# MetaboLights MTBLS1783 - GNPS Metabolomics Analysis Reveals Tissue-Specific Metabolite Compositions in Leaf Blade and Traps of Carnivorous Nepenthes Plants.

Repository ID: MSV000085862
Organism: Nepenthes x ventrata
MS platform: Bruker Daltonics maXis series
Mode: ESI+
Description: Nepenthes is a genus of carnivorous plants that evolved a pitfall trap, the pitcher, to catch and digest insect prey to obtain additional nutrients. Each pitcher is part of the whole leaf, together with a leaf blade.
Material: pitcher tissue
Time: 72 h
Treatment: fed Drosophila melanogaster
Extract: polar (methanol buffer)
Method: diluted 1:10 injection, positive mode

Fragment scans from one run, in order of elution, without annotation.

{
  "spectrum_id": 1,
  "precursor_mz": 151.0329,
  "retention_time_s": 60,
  "msms": [
  {"m_z": 118.0337, "y": 100},
  {"m_z": 123.0138, "y": 88},
  {"m_z": 105.0028, "y": 80},
  {"m_z": 146.0285, "y": 56},
  {"m_z": 86.9923, "y": 52},
  {"m_z": 128.0190, "y": 46},
  {"m_z": 100.0243, "y": 41},
  {"m_z": 66.0188, "y": 37},
  {"m_z": 124.0144, "y": 22},
  {"m_z": 82.0126, "y": 20},
  {"m_z": 68.9809, "y": 17},
  {"m_z": 110.0077, "y": 16},
  {"m_z": 68.0156, "y": 14},
  {"m_z": 147.0315, "y": 14}
]
}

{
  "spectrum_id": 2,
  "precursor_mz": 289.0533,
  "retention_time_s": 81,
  "msms": [
  {"m_z": 200.0452, "y": 100},
  {"m_z": 191.0380, "y": 77},
  {"m_z": 155.0277, "y": 25},
  {"m_z": 98.9747, "y": 19},
  {"m_z": 110.9760, "y": 15},
  {"m_z": 69.0332, "y": 14},
  {"m_z": 97.0286, "y": 13},
  {"m_z": 170.0312, "y": 13},
  {"m_z": 192.0392, "y": 12},
  {"m_z": 182.0336, "y": 11},
  {"m_z": 152.0237, "y": 11},
  {"m_z": 161.0289, "y": 11},
  {"m_z": 174.9703, "y": 11},
  {"m_z": 72.9371, "y": 11}
]
}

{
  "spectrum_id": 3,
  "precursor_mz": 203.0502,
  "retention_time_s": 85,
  "msms": [
  {"m_z": 203.0520, "y": 100},
  {"m_z": 70.0735, "y": 21},
  {"m_z": 171.0264, "y": 21},
  {"m_z": 103.0185, "y": 16},
  {"m_z": 196.9901, "y": 15},
  {"m_z": 57.0355, "y": 14},
  {"m_z": 80.0665, "y": 14},
  {"m_z": 161.0221, "y": 14},
  {"m_z": 106.9911, "y": 14},
  {"m_z": 114.9950, "y": 13},
  {"m_z": 163.0247, "y": 12},
  {"m_z": 66.9423, "y": 10},
  {"m_z": 107.9502, "y": 9},
  {"m_z": 78.9949, "y": 9}
]
}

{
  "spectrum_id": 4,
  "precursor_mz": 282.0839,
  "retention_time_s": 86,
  "msms": [
  {"m_z": 192.0546, "y": 100},
  {"m_z": 183.0489, "y": 73},
  {"m_z": 162.0426, "y": 46},
  {"m_z": 155.0205, "y": 38},
  {"m_z": 161.0277, "y": 37},
  {"m_z": 131.0181, "y": 35},
  {"m_z": 85.0276, "y": 33},
  {"m_z": 123.0030, "y": 33},
  {"m_z": 173.0300, "y": 31},
  {"m_z": 143.0184, "y": 26},
  {"m_z": 184.0492, "y": 25},
  {"m_z": 153.0412, "y": 25},
  {"m_z": 144.0328, "y": 23},
  {"m_z": 147.0382, "y": 22}
]
}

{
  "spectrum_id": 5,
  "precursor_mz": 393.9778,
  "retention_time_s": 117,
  "msms": [
  {"m_z": 219.9661, "y": 100},
  {"m_z": 161.9606, "y": 42},
  {"m_z": 205.9508, "y": 21},
  {"m_z": 187.9368, "y": 16},
  {"m_z": 276.0329, "y": 15},
  {"m_z": 123.9484, "y": 14},
  {"m_z": 236.9731, "y": 14},
  {"m_z": 223.9664, "y": 13},
  {"m_z": 85.9446, "y": 12},
  {"m_z": 133.9664, "y": 12},
  {"m_z": 233.0015, "y": 11},
  {"m_z": 115.9544, "y": 11},
  {"m_z": 153.9557, "y": 10},
  {"m_z": 155.9518, "y": 10}
]
}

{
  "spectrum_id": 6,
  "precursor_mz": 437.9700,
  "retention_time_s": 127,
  "msms": [
  {"m_z": 201.9547, "y": 100},
  {"m_z": 219.9656, "y": 42},
  {"m_z": 347.9785, "y": 39},
  {"m_z": 393.9852, "y": 33},
  {"m_z": 131.9495, "y": 32},
  {"m_z": 101.9758, "y": 29},
  {"m_z": 130.9789, "y": 28},
  {"m_z": 173.9587, "y": 22},
  {"m_z": 187.9377, "y": 21},
  {"m_z": 145.9638, "y": 20},
  {"m_z": 155.9496, "y": 18},
  {"m_z": 149.9597, "y": 18},
  {"m_z": 114.9494, "y": 15},
  {"m_z": 202.9637, "y": 15}
]
}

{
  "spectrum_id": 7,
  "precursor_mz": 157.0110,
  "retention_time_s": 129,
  "msms": [
  {"m_z": 68.9966, "y": 100},
  {"m_z": 111.0076, "y": 90},
  {"m_z": 139.0022, "y": 18},
  {"m_z": 112.0091, "y": 16},
  {"m_z": 68.9355, "y": 10},
  {"m_z": 55.9366, "y": 8},
  {"m_z": 56.9444, "y": 7},
  {"m_z": 74.0876, "y": 7},
  {"m_z": 108.0050, "y": 7},
  {"m_z": 72.9871, "y": 7},
  {"m_z": 145.9428, "y": 7},
  {"m_z": 128.9514, "y": 6},
  {"m_z": 90.9480, "y": 5},
  {"m_z": 73.0284, "y": 4}
]
}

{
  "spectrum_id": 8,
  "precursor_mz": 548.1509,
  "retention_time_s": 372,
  "msms": [
  {"m_z": 372.0952, "y": 100},
  {"m_z": 247.0309, "y": 23},
  {"m_z": 145.0524, "y": 21},
  {"m_z": 85.0307, "y": 16},
  {"m_z": 229.0154, "y": 15},
  {"m_z": 278.0754, "y": 14},
  {"m_z": 127.0388, "y": 14},
  {"m_z": 374.1089, "y": 13},
  {"m_z": 106.9169, "y": 13},
  {"m_z": 99.0433, "y": 12},
  {"m_z": 277.0563, "y": 11},
  {"m_z": 304.0034, "y": 11},
  {"m_z": 373.0963, "y": 11},
  {"m_z": 170.9938, "y": 9}
]
}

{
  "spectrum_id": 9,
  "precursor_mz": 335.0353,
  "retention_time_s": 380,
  "msms": [
  {"m_z": 153.0170, "y": 100},
  {"m_z": 181.0149, "y": 43},
  {"m_z": 215.0329, "y": 42},
  {"m_z": 154.0220, "y": 29},
  {"m_z": 317.0278, "y": 28},
  {"m_z": 271.0264, "y": 27},
  {"m_z": 187.0334, "y": 23},
  {"m_z": 125.0218, "y": 22},
  {"m_z": 159.0450, "y": 17},
  {"m_z": 271.0551, "y": 14},
  {"m_z": 141.0354, "y": 13},
  {"m_z": 254.8747, "y": 13},
  {"m_z": 127.0428, "y": 12},
  {"m_z": 187.0720, "y": 12}
]
}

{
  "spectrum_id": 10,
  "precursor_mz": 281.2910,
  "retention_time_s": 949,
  "msms": [
  {"m_z": 281.2932, "y": 100},
  {"m_z": 84.0673, "y": 36},
  {"m_z": 97.0778, "y": 24},
  {"m_z": 98.0848, "y": 16},
  {"m_z": 96.9686, "y": 15},
  {"m_z": 210.2076, "y": 14},
  {"m_z": 139.1210, "y": 12},
  {"m_z": 153.1392, "y": 10},
  {"m_z": 139.0423, "y": 10},
  {"m_z": 111.0882, "y": 7}
]
}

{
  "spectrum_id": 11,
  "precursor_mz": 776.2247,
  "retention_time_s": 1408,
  "msms": [
  {"m_z": 355.0687, "y": 100},
  {"m_z": 371.0993, "y": 90},
  {"m_z": 223.0648, "y": 54},
  {"m_z": 356.0724, "y": 53},
  {"m_z": 297.0794, "y": 39},
  {"m_z": 74.0515, "y": 31},
  {"m_z": 341.0231, "y": 31},
  {"m_z": 429.0840, "y": 30},
  {"m_z": 281.0485, "y": 28},
  {"m_z": 73.0460, "y": 28},
  {"m_z": 372.1026, "y": 28},
  {"m_z": 285.0089, "y": 27},
  {"m_z": 225.0438, "y": 25},
  {"m_z": 299.0620, "y": 25}
]
}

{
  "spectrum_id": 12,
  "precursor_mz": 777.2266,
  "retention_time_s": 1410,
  "msms": [
  {"m_z": 355.0710, "y": 100},
  {"m_z": 223.0634, "y": 69},
  {"m_z": 281.0492, "y": 65},
  {"m_z": 341.0151, "y": 54},
  {"m_z": 371.1029, "y": 45},
  {"m_z": 73.0459, "y": 40},
  {"m_z": 297.0839, "y": 29},
  {"m_z": 299.0662, "y": 26},
  {"m_z": 356.0717, "y": 26},
  {"m_z": 147.0682, "y": 25},
  {"m_z": 266.9998, "y": 24},
  {"m_z": 225.0428, "y": 22},
  {"m_z": 445.1257, "y": 19},
  {"m_z": 149.0426, "y": 18}
]
}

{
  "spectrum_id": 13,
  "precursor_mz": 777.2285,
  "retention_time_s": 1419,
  "msms": [
  {"m_z": 371.1030, "y": 100},
  {"m_z": 281.0501, "y": 67},
  {"m_z": 341.0175, "y": 52},
  {"m_z": 355.0641, "y": 52},
  {"m_z": 223.0632, "y": 50},
  {"m_z": 297.0850, "y": 48},
  {"m_z": 445.1198, "y": 46},
  {"m_z": 356.0715, "y": 46},
  {"m_z": 299.0600, "y": 40},
  {"m_z": 372.0993, "y": 39},
  {"m_z": 267.0025, "y": 38},
  {"m_z": 359.0283, "y": 31},
  {"m_z": 446.1208, "y": 31},
  {"m_z": 342.0178, "y": 30}
]
}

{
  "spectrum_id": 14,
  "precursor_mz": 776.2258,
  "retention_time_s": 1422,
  "msms": [
  {"m_z": 371.0971, "y": 100},
  {"m_z": 281.0507, "y": 83},
  {"m_z": 355.0701, "y": 77},
  {"m_z": 149.0436, "y": 52},
  {"m_z": 223.0663, "y": 51},
  {"m_z": 445.1169, "y": 50},
  {"m_z": 73.0457, "y": 42},
  {"m_z": 356.0688, "y": 40},
  {"m_z": 285.0091, "y": 39},
  {"m_z": 372.1045, "y": 26},
  {"m_z": 266.9965, "y": 24},
  {"m_z": 282.0530, "y": 24},
  {"m_z": 91.0558, "y": 22},
  {"m_z": 503.1008, "y": 22}
]
}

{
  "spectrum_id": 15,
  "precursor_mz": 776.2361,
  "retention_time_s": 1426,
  "msms": [
  {"m_z": 355.0690, "y": 100},
  {"m_z": 371.0988, "y": 59},
  {"m_z": 223.0636, "y": 54},
  {"m_z": 73.0472, "y": 50},
  {"m_z": 372.1041, "y": 50},
  {"m_z": 281.0489, "y": 48},
  {"m_z": 445.1166, "y": 36},
  {"m_z": 357.0649, "y": 30},
  {"m_z": 267.0004, "y": 26},
  {"m_z": 147.0675, "y": 23},
  {"m_z": 356.0728, "y": 21},
  {"m_z": 149.0445, "y": 20},
  {"m_z": 519.1505, "y": 20},
  {"m_z": 151.0384, "y": 19}
]
}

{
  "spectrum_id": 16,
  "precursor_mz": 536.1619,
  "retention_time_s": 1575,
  "msms": [
  {"m_z": 281.0514, "y": 100},
  {"m_z": 147.0647, "y": 63},
  {"m_z": 299.0603, "y": 54},
  {"m_z": 282.2805, "y": 46},
  {"m_z": 149.0444, "y": 45},
  {"m_z": 73.0459, "y": 26},
  {"m_z": 283.0491, "y": 20},
  {"m_z": 341.0209, "y": 18},
  {"m_z": 503.1075, "y": 18},
  {"m_z": 504.1111, "y": 18},
  {"m_z": 282.0512, "y": 16},
  {"m_z": 300.0673, "y": 16},
  {"m_z": 91.0559, "y": 15},
  {"m_z": 167.0535, "y": 14}
]
}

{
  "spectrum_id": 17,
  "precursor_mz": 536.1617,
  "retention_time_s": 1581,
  "msms": [
  {"m_z": 281.0515, "y": 100},
  {"m_z": 299.0605, "y": 52},
  {"m_z": 147.0664, "y": 51},
  {"m_z": 282.2769, "y": 42},
  {"m_z": 73.0467, "y": 33},
  {"m_z": 149.0450, "y": 30},
  {"m_z": 503.1049, "y": 25},
  {"m_z": 207.0315, "y": 18},
  {"m_z": 221.0837, "y": 15},
  {"m_z": 326.9652, "y": 14},
  {"m_z": 282.0501, "y": 13},
  {"m_z": 415.0383, "y": 13},
  {"m_z": 300.0605, "y": 13},
  {"m_z": 519.1425, "y": 12}
]
}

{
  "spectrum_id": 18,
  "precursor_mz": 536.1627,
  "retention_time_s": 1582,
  "msms": [
  {"m_z": 281.0509, "y": 100},
  {"m_z": 299.0614, "y": 38},
  {"m_z": 147.0649, "y": 31},
  {"m_z": 149.0446, "y": 31},
  {"m_z": 282.2793, "y": 31},
  {"m_z": 503.1071, "y": 30},
  {"m_z": 282.0540, "y": 28},
  {"m_z": 73.0461, "y": 27},
  {"m_z": 167.0548, "y": 23},
  {"m_z": 148.0651, "y": 17},
  {"m_z": 265.0215, "y": 15},
  {"m_z": 519.1406, "y": 15},
  {"m_z": 504.1101, "y": 14},
  {"m_z": 415.0370, "y": 14}
]
}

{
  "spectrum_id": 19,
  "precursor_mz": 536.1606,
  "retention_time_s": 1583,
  "msms": [
  {"m_z": 281.0515, "y": 100},
  {"m_z": 147.0654, "y": 62},
  {"m_z": 73.0467, "y": 45},
  {"m_z": 299.0615, "y": 39},
  {"m_z": 282.2792, "y": 37},
  {"m_z": 149.0445, "y": 35},
  {"m_z": 503.1061, "y": 26},
  {"m_z": 282.0527, "y": 26},
  {"m_z": 91.0567, "y": 24},
  {"m_z": 504.1089, "y": 24},
  {"m_z": 326.9666, "y": 21},
  {"m_z": 415.0333, "y": 21},
  {"m_z": 207.0322, "y": 16},
  {"m_z": 167.0564, "y": 14}
]
}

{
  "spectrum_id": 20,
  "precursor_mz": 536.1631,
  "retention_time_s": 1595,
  "msms": [
  {"m_z": 281.0510, "y": 100},
  {"m_z": 147.0661, "y": 62},
  {"m_z": 282.2771, "y": 47},
  {"m_z": 299.0606, "y": 42},
  {"m_z": 73.0467, "y": 36},
  {"m_z": 415.0369, "y": 32},
  {"m_z": 149.0445, "y": 29},
  {"m_z": 282.0506, "y": 25},
  {"m_z": 503.1074, "y": 25},
  {"m_z": 91.0572, "y": 21},
  {"m_z": 167.0546, "y": 19},
  {"m_z": 505.1068, "y": 16},
  {"m_z": 536.1639, "y": 15},
  {"m_z": 221.0850, "y": 14}
]
}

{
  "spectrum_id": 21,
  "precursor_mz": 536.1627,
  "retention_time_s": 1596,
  "msms": [
  {"m_z": 281.0515, "y": 100},
  {"m_z": 147.0649, "y": 61},
  {"m_z": 282.2789, "y": 61},
  {"m_z": 73.0465, "y": 44},
  {"m_z": 299.0608, "y": 43},
  {"m_z": 149.0451, "y": 34},
  {"m_z": 503.1064, "y": 34},
  {"m_z": 282.0491, "y": 25},
  {"m_z": 326.9640, "y": 22},
  {"m_z": 504.1104, "y": 15},
  {"m_z": 415.0346, "y": 15},
  {"m_z": 167.0553, "y": 15},
  {"m_z": 207.0312, "y": 14},
  {"m_z": 299.3061, "y": 13}
]
}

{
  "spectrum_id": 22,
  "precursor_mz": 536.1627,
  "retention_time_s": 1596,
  "msms": [
  {"m_z": 281.0511, "y": 100},
  {"m_z": 282.2786, "y": 74},
  {"m_z": 299.0613, "y": 71},
  {"m_z": 147.0660, "y": 67},
  {"m_z": 149.0456, "y": 42},
  {"m_z": 503.1071, "y": 42},
  {"m_z": 73.0466, "y": 38},
  {"m_z": 91.0566, "y": 36},
  {"m_z": 326.9648, "y": 28},
  {"m_z": 282.0544, "y": 25},
  {"m_z": 415.0355, "y": 22},
  {"m_z": 281.2974, "y": 20},
  {"m_z": 167.0573, "y": 19},
  {"m_z": 519.1405, "y": 16}
]
}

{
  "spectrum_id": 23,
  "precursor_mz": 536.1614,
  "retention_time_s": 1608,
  "msms": [
  {"m_z": 282.2785, "y": 100},
  {"m_z": 281.0511, "y": 90},
  {"m_z": 299.0614, "y": 39},
  {"m_z": 281.2936, "y": 39},
  {"m_z": 503.1046, "y": 37},
  {"m_z": 73.0462, "y": 31},
  {"m_z": 299.3056, "y": 25},
  {"m_z": 283.2790, "y": 24},
  {"m_z": 221.0811, "y": 23},
  {"m_z": 326.9634, "y": 22},
  {"m_z": 223.0612, "y": 18},
  {"m_z": 167.0556, "y": 17},
  {"m_z": 415.0269, "y": 16},
  {"m_z": 91.0575, "y": 15}
]
}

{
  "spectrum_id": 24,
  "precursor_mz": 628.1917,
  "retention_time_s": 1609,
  "msms": [
  {"m_z": 371.1037, "y": 100},
  {"m_z": 281.0517, "y": 66},
  {"m_z": 223.0618, "y": 57},
  {"m_z": 266.9970, "y": 46},
  {"m_z": 147.0645, "y": 38},
  {"m_z": 355.0722, "y": 37},
  {"m_z": 73.0461, "y": 31},
  {"m_z": 445.1191, "y": 31},
  {"m_z": 356.0701, "y": 27},
  {"m_z": 285.0107, "y": 23},
  {"m_z": 207.0302, "y": 22},
  {"m_z": 225.0398, "y": 22},
  {"m_z": 299.0600, "y": 21},
  {"m_z": 267.9964, "y": 19}
]
}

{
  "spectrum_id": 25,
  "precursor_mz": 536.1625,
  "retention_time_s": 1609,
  "msms": [
  {"m_z": 282.2804, "y": 100},
  {"m_z": 281.0504, "y": 96},
  {"m_z": 147.0656, "y": 64},
  {"m_z": 299.0617, "y": 61},
  {"m_z": 149.0430, "y": 51},
  {"m_z": 281.2968, "y": 50},
  {"m_z": 503.1043, "y": 32},
  {"m_z": 73.0478, "y": 28},
  {"m_z": 223.0645, "y": 26},
  {"m_z": 282.0507, "y": 21},
  {"m_z": 284.0491, "y": 18},
  {"m_z": 300.0627, "y": 18},
  {"m_z": 253.8910, "y": 17},
  {"m_z": 221.0850, "y": 16}
]
}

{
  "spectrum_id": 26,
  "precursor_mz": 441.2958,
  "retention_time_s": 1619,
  "msms": [
  {"m_z": 147.1173, "y": 100},
  {"m_z": 239.1496, "y": 79},
  {"m_z": 73.0272, "y": 76},
  {"m_z": 46.0279, "y": 71},
  {"m_z": 83.0870, "y": 66},
  {"m_z": 130.0294, "y": 64},
  {"m_z": 422.3712, "y": 62},
  {"m_z": 131.0850, "y": 59},
  {"m_z": 77.0040, "y": 58},
  {"m_z": 143.0843, "y": 58},
  {"m_z": 133.0857, "y": 57},
  {"m_z": 107.0874, "y": 53},
  {"m_z": 134.0883, "y": 53},
  {"m_z": 123.0399, "y": 51}
]
}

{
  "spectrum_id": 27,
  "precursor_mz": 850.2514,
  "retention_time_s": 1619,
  "msms": [
  {"m_z": 355.0703, "y": 100},
  {"m_z": 371.1007, "y": 39},
  {"m_z": 356.0712, "y": 39},
  {"m_z": 223.0627, "y": 37},
  {"m_z": 445.1201, "y": 26},
  {"m_z": 341.0188, "y": 25},
  {"m_z": 281.0501, "y": 22},
  {"m_z": 73.0451, "y": 20},
  {"m_z": 167.0548, "y": 19},
  {"m_z": 285.0103, "y": 18},
  {"m_z": 299.0629, "y": 18},
  {"m_z": 266.9987, "y": 16},
  {"m_z": 446.1207, "y": 16},
  {"m_z": 297.0833, "y": 14}
]
}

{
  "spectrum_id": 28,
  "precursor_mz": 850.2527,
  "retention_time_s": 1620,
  "msms": [
  {"m_z": 355.0706, "y": 100},
  {"m_z": 371.1010, "y": 83},
  {"m_z": 281.0531, "y": 49},
  {"m_z": 356.0712, "y": 29},
  {"m_z": 223.0641, "y": 28},
  {"m_z": 341.0181, "y": 27},
  {"m_z": 73.0468, "y": 25},
  {"m_z": 445.1172, "y": 24},
  {"m_z": 148.0661, "y": 20},
  {"m_z": 266.9990, "y": 20},
  {"m_z": 342.0151, "y": 18},
  {"m_z": 503.1079, "y": 16},
  {"m_z": 149.0450, "y": 16},
  {"m_z": 360.0281, "y": 16}
]
}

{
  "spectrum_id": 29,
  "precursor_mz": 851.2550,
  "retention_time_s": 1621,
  "msms": [
  {"m_z": 355.0687, "y": 100},
  {"m_z": 371.1005, "y": 52},
  {"m_z": 281.0506, "y": 44},
  {"m_z": 341.0210, "y": 35},
  {"m_z": 223.0651, "y": 31},
  {"m_z": 299.0604, "y": 27},
  {"m_z": 356.0692, "y": 24},
  {"m_z": 73.0467, "y": 22},
  {"m_z": 445.1231, "y": 19},
  {"m_z": 285.0114, "y": 19},
  {"m_z": 282.0548, "y": 19},
  {"m_z": 359.0282, "y": 18},
  {"m_z": 357.0688, "y": 17},
  {"m_z": 372.0984, "y": 17}
]
}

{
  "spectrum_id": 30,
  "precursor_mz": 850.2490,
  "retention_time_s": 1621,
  "msms": [
  {"m_z": 355.0693, "y": 100},
  {"m_z": 371.0995, "y": 34},
  {"m_z": 341.0168, "y": 30},
  {"m_z": 281.0526, "y": 29},
  {"m_z": 223.0633, "y": 29},
  {"m_z": 445.1168, "y": 24},
  {"m_z": 356.0707, "y": 21},
  {"m_z": 266.9987, "y": 18},
  {"m_z": 429.0884, "y": 17},
  {"m_z": 372.1005, "y": 10},
  {"m_z": 503.1034, "y": 9},
  {"m_z": 239.0979, "y": 9},
  {"m_z": 285.0092, "y": 9},
  {"m_z": 147.0658, "y": 8}
]
}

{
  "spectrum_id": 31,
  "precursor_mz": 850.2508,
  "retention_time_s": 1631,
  "msms": [
  {"m_z": 355.0688, "y": 100},
  {"m_z": 371.1006, "y": 85},
  {"m_z": 73.0464, "y": 39},
  {"m_z": 359.0238, "y": 27},
  {"m_z": 445.1248, "y": 26},
  {"m_z": 281.0504, "y": 22},
  {"m_z": 267.9996, "y": 19},
  {"m_z": 341.0204, "y": 18},
  {"m_z": 343.0261, "y": 16},
  {"m_z": 429.0873, "y": 15},
  {"m_z": 149.0451, "y": 14},
  {"m_z": 223.0592, "y": 14},
  {"m_z": 357.0671, "y": 13},
  {"m_z": 266.9932, "y": 11}
]
}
